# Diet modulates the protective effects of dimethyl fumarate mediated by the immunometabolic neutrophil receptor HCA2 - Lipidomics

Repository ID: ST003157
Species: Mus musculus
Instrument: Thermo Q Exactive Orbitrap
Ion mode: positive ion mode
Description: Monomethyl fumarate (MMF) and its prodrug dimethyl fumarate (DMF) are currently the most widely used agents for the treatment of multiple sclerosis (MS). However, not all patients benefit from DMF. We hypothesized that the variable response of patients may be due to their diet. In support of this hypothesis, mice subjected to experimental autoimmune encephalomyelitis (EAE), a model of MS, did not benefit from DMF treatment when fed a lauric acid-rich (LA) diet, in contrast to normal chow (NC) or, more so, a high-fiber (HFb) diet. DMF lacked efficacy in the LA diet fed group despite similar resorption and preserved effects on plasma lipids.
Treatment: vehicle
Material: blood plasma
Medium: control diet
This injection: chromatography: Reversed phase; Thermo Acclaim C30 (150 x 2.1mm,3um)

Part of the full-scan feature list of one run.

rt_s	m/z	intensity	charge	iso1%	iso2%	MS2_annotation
1199	597.487	4.4e7	1	36	-
1199	1799.504	3.5e7	1	127	-
1199	647.502	3.2e7	1	40	-
1199	853.727	3.2e7	1	60	22
1199	1804.456	2.9e7	1	124	-
1199	1849.520	2.1e7	1	127	103
1199	904.743	2.1e7	-	-	-
1199	1779.442	2.0e7	-	-	-
1199	1773.488	1.9e7	1	131	-
1199	1854.469	1.8e7	1	131	104
1199	1823.505	1.6e7	1	140	-
1202	832.738	1.8e7	1	70	18	TG 49:3, C52H94O6 [M+NH4]+
1207	972.800	1.6e8	1	68	-	TG 60:10, C63H102O6 [M+NH4]+
1207	858.754	1.3e8	1	60	19
1207	884.770	1.0e8	1	60	19
1207	863.709	1.4e7	1	75	-	C54H96O6 [M+Na]+
1210	927.739	1.4e8	1	70	23
1210	998.815	7.1e7	1	73	-	C65H108NO6+
1210	908.769	4.2e7	1	59	-
1210	1801.515	3.6e7	1	114	-
1210	934.784	3.5e7	1	62	-	TG 57:8, C60H100O6 [M+NH4]+
1210	1806.469	3.3e7	1	115	77
1210	1827.529	2.3e7	1	115	-
1210	1832.484	2.1e7	1	120	90
1210	625.518	1.8e7	1	45	-
1213	922.785	2.0e9	1	66	-
1213	623.503	3.5e7	1	49	-
1213	926.796	1.9e7	-	-	-
1213	794.723	1.6e7	1	48	-
1216	820.739	1.9e8	1	51	16	TG 48:2, C51H94O6 [M+NH4]+
1216	851.709	1.0e8	1	60	20
1216	549.487	8.3e7	1	46	7	C35H65O4+
1216	1751.505	4.2e7	1	124	-
1216	547.471	4.1e7	1	40	-	C35H64O5 [M+H-H2O]+
1216	1756.458	3.1e7	1	105	-
1216	1725.491	2.4e7	1	118	-
1216	1731.445	1.8e7	-	-	-
1216	829.728	1.7e7	1	68	-	C53H97O6+
1218	846.755	1.8e9	1	60	19	TG 50:3, C53H96O6 [M+NH4]+
1218	974.816	1.8e8	1	65	-
1218	573.487	1.6e8	1	38	-
1218	1701.490	6.9e7	1	119	70
1218	1706.442	4.3e7	1	117	73
1218	1675.475	3.7e7	1	114	79
1218	1024.831	1.7e7	1	80	-	C67H110NO6+
1221	575.503	3.6e8	1	40	-	C37H67O4+
1221	601.519	2.3e8	1	41	-
1221	1753.521	1.9e8	1	120	79
1221	1727.506	1.9e8	1	116	82
1221	1758.473	6.1e7	1	127	66
1221	1732.458	5.9e7	1	136	73
1224	872.771	5.4e9	1	60	20
1224	898.785	3.6e9	1	64	-	TG 54:5, C57H100O6 [M+NH4]+
1224	599.503	2.8e8	1	41	-
1224	877.725	1.9e8	1	58	-	C55H98O6 [M+Na]+
1224	903.740	1.2e8	1	64	-
1224	855.744	1.1e8	1	68	21
1224	881.759	5.9e7	1	66	-
1226	948.801	8.5e8	1	69	-
1226	1777.522	5.0e7	1	119	-
1226	1803.538	4.7e7	1	117	101
1226	649.519	2.7e7	1	56	-
1228	922.786	1.9e9	1	66	-
1228	927.740	8.9e7	1	65	-
1228	953.756	4.4e7	1	63	-
1228	910.784	2.6e7	1	63	-
1228	1829.551	2.6e7	1	100	109
1228	1809.494	2.6e7	1	119	-
1228	1783.470	2.4e7	1	145	-
1231	1000.832	2.6e7	1	74	-	C65H110NO6+
1234	860.771	3.1e8	1	60	19	TG 51:3, C54H98O6 [M+NH4]+
1234	886.786	2.1e8	1	62	21	TG 53:4, C56H100O6 [M+NH4]+
1234	834.754	8.0e7	1	57	15	TG 49:2, C52H96O6 [M+NH4]+
1234	865.726	2.1e7	1	58	-	C54H98O6 [M+Na]+
1234	891.741	1.4e7	1	58	-
1234	587.503	1.3e7	-	-	-	C38H67O4+
1236	924.800	1.9e9	1	65	-
1236	950.814	4.3e8	1	61	-	C61H108NO6+
1236	929.755	1.2e8	1	64	21
1236	1806.553	5.0e7	1	68	49
1236	625.519	4.8e7	1	45	-
1236	912.800	4.2e7	1	67	-
1236	955.769	2.7e7	1	70	24
1236	1786.499	1.9e7	-	-	-
1236	908.777	1.8e7	-	-	-
1236	651.534	1.4e7	1	60	-
1239	829.799	1.3e9	1	56	16
1239	570.547	2.4e8	1	40	9
1239	976.831	1.2e8	1	72	-
1239	828.793	8.1e7	-	-	-
1239	523.472	7.1e7	1	37	-	C33H64O5 [M+H-H2O]+
1239	853.725	5.8e7	-	-	-	C53H98O6 [M+Na]+
1239	1756.540	3.6e7	-	-	-
1239	936.800	3.2e7	1	62	-	TG 57:7, C60H102O6 [M+NH4]+
1239	1691.506	2.8e7	-	-	-
1239	1730.524	2.2e7	-	-	-
1239	1741.519	1.6e7	-	-	-
1239	1717.514	1.4e7	1	104	-
1242	848.771	1.3e9	1	60	18	TG 50:2, C53H98O6 [M+NH4]+
1242	822.755	1.1e8	1	62	16	TG 48:1, C51H96O6 [M+NH4]+
1242	549.488	9.7e7	1	39	-	C35H65O4+
1242	1782.555	3.2e7	-	-	-
1242	1688.556	2.9e7	1	42	-
1245	900.801	3.6e9	1	63	-
1245	601.519	6.3e8	1	43	-
1245	577.519	3.7e8	1	40	9
1245	1705.523	1.1e8	1	134	87
1245	1710.474	2.5e7	1	127	66
1245	884.780	1.8e7	-	-	-
1247	874.787	7.5e9	1	61	20
1247	575.503	4.7e8	1	41	-	C37H67O4+
1247	1731.538	4.4e8	1	117	77
1247	1757.553	2.5e8	1	124	84
1247	879.741	1.9e8	1	65	-
1247	1783.567	8.2e7	1	98	63
1247	1736.488	7.8e7	1	128	76
1247	857.760	6.2e7	1	61	24
1247	551.503	4.4e7	1	38	-	C35H67O4+
1250	1762.503	5.7e7	1	110	76
1252	905.755	1.2e8	1	58	-
1252	627.535	2.5e7	1	43	-
1252	1788.519	2.4e7	1	116	81
1252	1809.580	2.2e7	1	97	71
1252	599.503	1.7e7	-	-	-
1252	1719.534	1.4e7	1	131	97
1255	926.816	8.3e8	1	66	-
1255	862.787	2.8e8	1	61	18
1255	836.771	5.1e7	1	57	-	TG 49:1, C52H98O6 [M+NH4]+
1255	688.603	4.1e7	1	50	-	CE 20:5, C47H74O2 [M+NH4]+
1255	589.519	2.5e7	1	45	-	C38H69O4+
1255	563.503	1.7e7	1	44	-
1255	810.755	1.7e7	-	-	-
1255	1745.554	1.4e7	-	-	-
1255	938.816	1.4e7	-	-	-
1255	909.792	1.4e7	-	-	-
1255	1814.534	1.3e7	1	114	81
1258	952.832	3.9e8	1	66	22
1258	888.801	3.9e8	1	64	21
1258	978.847	1.0e8	1	70	25
1258	914.816	9.5e7	1	64	-	TG 55:4, C58H104O6 [M+NH4]+
1258	931.771	6.1e7	1	67	-	C59H104O6 [M+Na]+
1258	893.757	3.9e7	-	-	-
1258	957.788	3.5e7	1	72	22
1258	940.830	1.5e7	1	77	-	TG 57:5, C60H106O6 [M+NH4]+
1261	714.619	8.1e8	1	53	14
1261	1599.401	2.8e7	-	-	-
1261	697.591	2.0e7	1	54	-
1261	1578.340	1.8e7	1	106	57
1263	603.535	6.8e8	1	43	10
1263	1573.386	6.5e7	1	101	68
1266	876.803	6.6e9	1	61	20	TG 52:2, C55H102O6 [M+NH4]+
1266	902.817	2.8e9	1	64	21	TG 54:3, C57H104O6 [M+NH4]+
1266	850.787	8.5e8	1	60	19
1266	577.519	7.7e8	1	42	9
1266	1735.570	3.7e8	1	118	73
1266	1761.585	1.8e8	1	125	76
1266	1740.522	9.1e7	1	120	79
1266	1709.554	8.6e7	1	113	71
1266	551.504	7.3e7	1	39	8
1266	1766.537	6.1e7	1	125	80
1266	1787.599	5.6e7	1	111	75
1266	859.775	2.1e7	1	74	23	C55H102O6 [M+H]+
1268	928.832	4.7e8	1	64	-	TG 56:4, C59H106O6 [M+NH4]+
1268	881.756	2.0e8	1	59	20	C55H102O6 [M+Na]+
1268	907.771	1.4e8	1	67	-
1268	824.770	8.3e7	1	51	15
1268	855.742	3.1e7	1	57	-
1268	629.551	2.8e7	1	47	-
1268	1792.553	2.7e7	1	91	51
1268	1714.506	2.7e7	-	-	-
1268	885.790	1.3e7	-	-	-
1271	955.851	4.6e7	-	-	-
1271	664.603	4.4e7	1	61	17	CE 18:3, C45H74O2 [M+NH4]+
1271	933.788	2.7e7	1	72	-
1271	728.634	2.0e7	1	52	-
1271	1555.343	1.6e7	-	-	-
1271	1549.386	1.4e7	1	117	-
1273	591.535	1.3e7	1	33	-
1273	981.868	1.3e7	-	-	-
1276	690.619	2.1e9	1	52	14
1276	369.351	1.6e9	1	30	4
1276	1363.205	1.4e9	1	107	56
1276	695.573	3.2e8	1	51	13
1276	890.817	1.6e8	1	63	20	TG 53:2, C56H104O6 [M+NH4]+
1276	673.592	7.2e7	1	54	16
1276	916.832	6.2e7	1	65	-	TG 55:3, C58H106O6 [M+NH4]+
1276	864.801	5.3e7	1	63	18	TG 51:1, C54H102O6 [M+NH4]+
1276	1041.936	4.1e7	1	78	34
1276	2035.786	3.7e7	1	155	-
1276	838.786	1.9e7	1	54	15	TG 49:0, C52H100O6 [M+NH4]+
1276	895.772	1.5e7	1	58	17
1279	1368.156	7.6e7	1	105	58
1279	1389.216	1.6e7	1	110	-
1281	631.566	4.3e7	1	43	13
1281	717.637	2.1e7	-	-	-
1281	942.848	2.0e7	1	65	-	TG 57:4, C60H108O6 [M+NH4]+
1284	904.833	1.2e9	1	64	21	TG 54:2, C57H106O6 [M+NH4]+
1284	878.817	6.9e8	1	60	19
1284	930.848	4.2e8	1	63	22
1284	852.802	1.4e8	1	57	19
1284	909.787	1.3e8	1	63	22
1284	704.634	1.1e8	1	53	13
1284	605.550	1.0e8	1	42	-
1284	383.367	8.4e7	1	31	-
1284	883.772	7.7e7	1	59	19	C55H104O6 [M+Na]+
1284	956.863	6.0e7	1	68	-
1284	579.535	4.8e7	1	38	8
1284	935.803	4.6e7	1	59	20
1284	709.589	3.2e7	1	50	-
1284	857.757	1.5e7	-	-	-
1287	1263.173	8.0e7	1	98	47
1287	1339.201	4.6e7	1	108	-
1287	640.602	4.2e7	1	45	-
1287	1353.216	3.3e7	1	107	-
1287	1943.724	1.6e7	-	-	-
1287	991.920	1.5e7	1	82	-
1290	1315.205	2.0e9	1	98	49	C90H156NO4+
1290	666.619	1.6e9	1	50	12
1290	369.351	1.6e9	1	30	4	C27H45+
1290	1963.786	1.9e8	1	148	-
1290	1017.936	1.1e8	1	81	32
1290	718.649	3.7e7	1	50	12
1290	1368.238	3.4e7	1	47	19
1290	1298.179	3.4e7	1	89	37	C90H153O4+
1293	671.573	1.8e8	1	51	-
1293	1341.216	8.7e7	1	97	-
1293	693.637	4.5e7	1	27	-
1293	649.592	2.1e7	1	50	-
1295	1320.156	8.4e7	1	98	51
1295	918.848	2.9e7	1	67	-	TG 55:2, C58H108O6 [M+NH4]+
1295	1968.734	2.5e7	1	138	108
1295	944.863	1.8e7	1	61	-
1298	1329.219	1.4e8	1	99	52
1298	383.367	7.3e7	1	30	-
1298	680.634	7.1e7	1	52	13
1298	1303.206	5.2e7	1	100	51
1298	1334.173	2.1e7	1	108	57
1298	862.822	1.4e7	1	69	-	C55H108NO5+
1298	1977.801	1.3e7	1	141	-
1298	970.880	1.3e7	1	68	-	TG 59:4, C62H112O6 [M+NH4]+
1301	906.848	1.1e8	1	63	22
1301	932.864	8.6e7	1	64	22
1301	1343.228	4.8e7	1	94	55
1301	685.589	2.5e7	1	51	13
1301	911.804	1.5e7	1	57	-
1304	880.833	5.1e7	1	59	19
1304	958.880	5.0e7	1	70	-
1304	694.650	4.4e7	1	54	14
1304	397.383	4.4e7	1	31	5
1304	699.604	2.4e7	1	49	-
1304	1357.247	1.7e7	1	101	50
1304	937.819	1.3e7	1	50	-
1307	984.895	2.4e7	1	67	-	TG 60:4, C63H114O6 [M+NH4]+
1310	1333.320	1.9e8	1	93	47
1310	1325.271	4.7e7	-	-	-
1310	1981.822	2.7e7	1	129	-
1310	1332.314	2.3e7	-	-	-
1310	1988.867	1.5e7	1	123	-
1312	369.351	9.3e8	1	30	4	C27H45+
1312	1319.236	7.3e8	1	99	49
1312	1326.278	7.0e8	1	97	49
1312	668.634	3.2e8	1	54	13
1312	675.677	1.5e8	1	53	12
1312	1976.885	1.2e8	1	153	-
1312	1969.833	9.4e7	-	-	-
1312	1019.952	9.0e7	1	80	30
1312	1332.236	5.7e7	1	61	59
1312	1324.189	5.5e7	1	94	54
1312	673.589	5.2e7	1	51	15
1312	1026.995	4.5e7	1	77	29
1312	1309.248	3.2e7	1	96	46
1312	1974.779	1.7e7	1	144	-
1312	946.879	1.4e7	1	76	-	TG 57:2, C60H112O6 [M+NH4]+
1315	1293.221	4.1e8	1	97	48
1315	1300.263	1.3e8	1	95	43
1315	1943.817	8.0e7	1	144	105
1315	1950.873	4.6e7	1	150	-
1315	1276.193	3.0e7	1	98	50
1315	890.853	1.8e7	1	61	-
1315	1948.764	1.7e7	1	158	-
1315	1955.812	1.4e7	1	131	-
1315	916.868	1.3e7	1	61	-
1318	1267.205	1.3e8	1	95	46
1318	1917.803	7.1e7	1	149	108
1318	642.618	4.2e7	1	49	11
1318	1298.175	4.0e7	1	96	48
1318	1891.787	3.9e7	1	143	97
1318	1250.178	2.3e7	1	93	46
1318	1922.752	2.1e7	1	147	70
1318	934.880	2.0e7	1	64	22
1318	1272.160	2.0e7	1	97	49
1321	1307.234	4.2e7	1	96	-
1321	960.896	3.0e7	1	67	-	TG 58:2, C61H114O6 [M+NH4]+
1321	383.367	2.7e7	1	29	-	C28H47+
1321	986.911	1.9e7	1	75	-
1321	908.864	1.8e7	1	59	18
1321	1281.221	1.8e7	1	94	55
1321	1896.739	1.3e7	1	136	97
1329	593.588	1.5e7	1	44	10
1329	892.871	1.3e7	1	63	21
1332	918.887	1.3e7	1	64	-
1338	1323.270	3.9e7	1	98	48
1338	1328.224	2.5e7	1	95	49
